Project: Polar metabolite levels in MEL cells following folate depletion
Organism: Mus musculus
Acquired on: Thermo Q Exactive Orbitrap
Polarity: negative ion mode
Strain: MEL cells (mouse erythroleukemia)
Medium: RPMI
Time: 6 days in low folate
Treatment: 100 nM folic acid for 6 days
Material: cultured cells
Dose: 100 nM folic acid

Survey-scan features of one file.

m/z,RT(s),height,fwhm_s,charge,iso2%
168.962,1152,2.8e5,34,-,-
567.832,1152,2.7e5,20,-,-
103.414,1152,2.5e5,17,-,-
951.696,1152,2.2e5,9,-,-
367.859,1152,2.2e5,14,-,-
832.745,1152,2.2e5,14,-,-
706.786,1152,2.1e5,21,-,-
123.013,1152,2.0e5,26,-,-
732.764,1152,2.0e5,26,-,-
354.894,1152,2.0e5,21,-,-
966.685,1152,1.8e5,17,-,-
146.980,1152,1.8e5,28,-,-
189.009,1152,1.6e5,20,-,-
85.752,1152,1.5e5,21,-,-
367.865,1152,1.4e5,13,-,-
101.013,1152,1.2e5,34,-,-
295.074,1152,1.1e5,24,-,-
294.922,1153,4.6e5,27,-,-
388.889,1153,4.5e5,17,-,-
878.716,1153,4.4e5,23,-,-
860.389,1153,4.1e5,20,-,-
334.918,1153,3.8e5,13,-,-
760.760,1153,3.6e5,20,-,-
590.817,1153,3.0e5,21,-,-
527.331,1153,2.7e5,26,-,-
852.725,1153,2.6e5,16,-,-
208.955,1153,2.5e5,33,-,-
538.821,1153,2.4e5,23,-,-
634.300,1153,2.3e5,20,-,-
400.834,1153,2.2e5,18,-,-
644.789,1153,2.0e5,20,-,-
228.816,1153,1.8e5,26,-,-
116.963,1153,1.5e5,21,-,-
229.024,1153,1.5e5,21,-,-
851.223,1153,1.3e5,16,-,-
91.745,1153,8.4e4,11,-,-
288.888,1153,8.1e4,20,-,-
163.964,1155,3.9e5,27,-,-
653.801,1155,3.7e5,23,-,-
588.838,1155,3.0e5,23,-,-
145.979,1155,2.8e5,36,-,-
478.859,1155,2.3e5,38,-,-
296.920,1155,2.3e5,6,-,-
188.956,1155,2.2e5,16,-,-
123.004,1155,1.8e5,37,-,-
96.978,1155,1.8e5,64,-,-
328.880,1155,1.8e5,9,-,-
817.404,1155,1.8e5,13,-,-
293.920,1155,1.6e5,10,-,-
349.391,1155,1.6e5,20,-,-
614.304,1155,1.3e5,21,-,-
412.887,1155,1.1e5,27,-,-
335.103,1155,9.5e4,16,-,-
100.989,1156,3.8e5,18,-,-
333.899,1156,3.1e5,23,-,-
211.953,1156,2.2e5,26,-,-
865.731,1156,1.8e5,11,-,-
450.843,1156,1.5e5,37,-,-
188.855,1157,1.7e5,24,-,-
100.952,1157,1.3e5,24,-,-
931.030,1159,2.5e5,11,-,-
664.785,1159,2.1e5,9,-,-
228.916,1159,2.0e5,10,-,-
123.014,1159,1.8e5,31,-,-
188.872,1159,1.7e5,11,-,-
472.851,1159,1.6e5,21,-,-
229.050,1159,1.4e5,30,-,-
150.963,1159,1.4e5,10,-,-
122.932,1159,1.3e5,14,-,-
507.335,1159,1.3e5,9,-,-
100.959,1159,1.2e5,9,-,-
240.950,1159,1.0e5,16,-,-
296.920,1159,1.0e5,9,-,-
372.895,1160,3.4e5,47,-,-
228.841,1160,1.2e5,10,-,-
384.877,1162,1.4e5,7,-,-
611.803,1162,1.0e5,9,-,-
394.853,1162,1.0e5,10,-,-
399.872,1163,1.1e5,13,-,-
229.027,1163,7.7e4,13,-,-
266.930,1165,4.3e5,51,-,-
122.964,1165,3.7e5,19,-,-
162.953,1165,1.3e5,14,-,-
262.908,1165,1.1e5,29,-,-
123.005,1165,1.0e5,11,-,-
166.950,1165,8.7e4,10,-,-
199.956,1165,5.5e4,9,-,-
188.949,1166,3.6e5,11,-,-
293.920,1166,7.8e4,7,-,-
117.020,1167,2.7e5,97,-,-
843.388,1167,7.0e4,9,-,-
434.845,1167,5.7e4,13,-,-
101.981,1169,1.2e5,20,-,-
830.054,1169,1.2e5,10,-,-
356.376,1169,8.0e4,13,-,-
673.771,1170,2.2e5,10,-,-
640.783,1170,2.2e5,9,-,-
746.748,1170,2.1e5,9,-,-
587.800,1170,1.9e5,10,-,-
693.767,1170,1.6e5,13,-,-
567.804,1170,1.5e5,11,-,-
726.753,1170,1.4e5,13,-,-
799.733,1170,1.0e5,7,-,-
885.701,1170,8.1e4,7,-,-
794.733,1170,7.2e4,9,-,-
620.788,1172,2.4e5,10,-,-
946.672,1172,1.8e5,10,-,-
342.884,1172,1.7e5,12,-,-
779.735,1172,1.5e5,10,-,-
832.716,1172,1.4e5,11,-,-
302.891,1172,1.2e5,16,-,-
865.379,1172,8.0e4,9,-,-
100.990,1172,7.7e4,13,-,-
905.696,1172,6.3e4,6,-,-
724.091,1172,5.2e4,9,-,-
628.775,1173,4.7e5,10,-,-
562.801,1173,3.7e5,10,-,-
840.707,1173,2.9e5,10,-,-
734.740,1173,2.0e5,10,-,-
648.771,1173,1.4e5,7,-,-
461.838,1173,1.3e5,6,-,-
409.358,1173,9.3e4,11,2,-
701.755,1173,8.3e4,7,-,-
668.767,1173,6.4e4,7,-,-
432.875,1173,6.0e4,6,-,-
293.899,1173,5.6e4,12,-,-
146.966,1173,4.1e4,10,-,-
171.067,1173,3.8e4,22,-,-
84.991,1173,3.7e4,6,-,-
156.944,1175,2.3e5,34,-,-
116.929,1175,2.0e5,22,-,-
681.758,1175,1.2e5,7,-,-
856.681,1175,1.2e5,6,-,-
500.826,1175,1.2e5,12,-,-
595.787,1175,7.0e4,6,-,-
326.910,1175,7.0e4,12,-,-
709.742,1175,6.7e4,6,-,-
575.791,1175,5.8e4,6,-,-
135.045,1175,4.7e4,13,-,-
538.781,1176,2.6e5,9,-,-
363.861,1176,2.5e5,7,-,-
284.899,1176,2.0e5,12,-,-
644.748,1176,1.9e5,7,-,-
383.857,1176,1.9e5,7,1,-
578.776,1176,1.3e5,9,-,-
750.715,1176,1.1e5,7,-,-
656.757,1176,9.7e4,7,-,-
962.645,1176,8.5e4,6,-,-
664.744,1176,7.9e4,6,-,-
328.889,1176,6.5e4,10,-,-
636.761,1176,6.1e4,6,-,-
454.841,1176,5.7e4,7,-,-
392.882,1176,5.1e4,9,-,-
472.810,1178,4.0e5,9,-,-
424.830,1178,2.2e5,7,-,-
288.896,1178,2.0e5,13,-,-
220.945,1178,1.3e5,15,-,-
282.904,1178,1.2e5,13,-,-
766.690,1178,1.2e5,6,-,-
286.917,1178,1.1e5,12,-,-
371.848,1178,1.0e5,7,-,-
516.800,1178,1.0e5,9,-,-
238.890,1178,7.7e4,15,-,-
194.953,1178,7.3e4,16,-,-
388.869,1178,7.2e4,9,-,-
322.897,1178,6.6e4,10,-,-
348.876,1178,6.2e4,12,-,-
253.907,1178,4.5e4,15,-,-
372.880,1178,4.0e4,7,-,-
404.842,1178,3.9e4,9,-,-
266.914,1178,3.3e4,10,-,-
163.062,1178,2.4e4,10,-,-
178.935,1179,4.3e5,15,-,-
554.757,1179,2.1e5,7,-,-
660.722,1179,1.7e5,6,-,-
222.924,1179,1.3e5,15,-,-
187.935,1179,1.2e5,13,-,-
676.698,1179,1.1e5,6,-,-
594.749,1179,1.0e5,7,-,-
532.774,1179,7.4e4,9,-,-
379.835,1179,7.0e4,7,-,-
474.808,1179,6.9e4,6,-,-
556.755,1179,5.5e4,7,-,-
180.933,1179,4.0e4,9,-,-
156.067,1179,3.4e4,10,-,-
265.149,1179,3.2e4,9,-,-
127.004,1179,2.9e4,13,-,-
488.784,1180,2.5e5,9,-,-
440.804,1180,1.2e5,7,-,-
183.935,1180,8.7e4,15,-,-
610.725,1180,7.9e4,6,-,-
306.869,1180,5.8e4,12,-,-
490.782,1180,5.7e4,6,-,-
572.729,1180,5.4e4,9,-,-
278.882,1180,3.1e4,7,-,-
304.871,1182,3.6e5,13,-,-
570.731,1182,1.8e5,9,-,-
180.953,1182,1.4e5,19,-,-
548.747,1182,1.3e5,7,-,-
244.932,1182,1.1e5,20,-,-
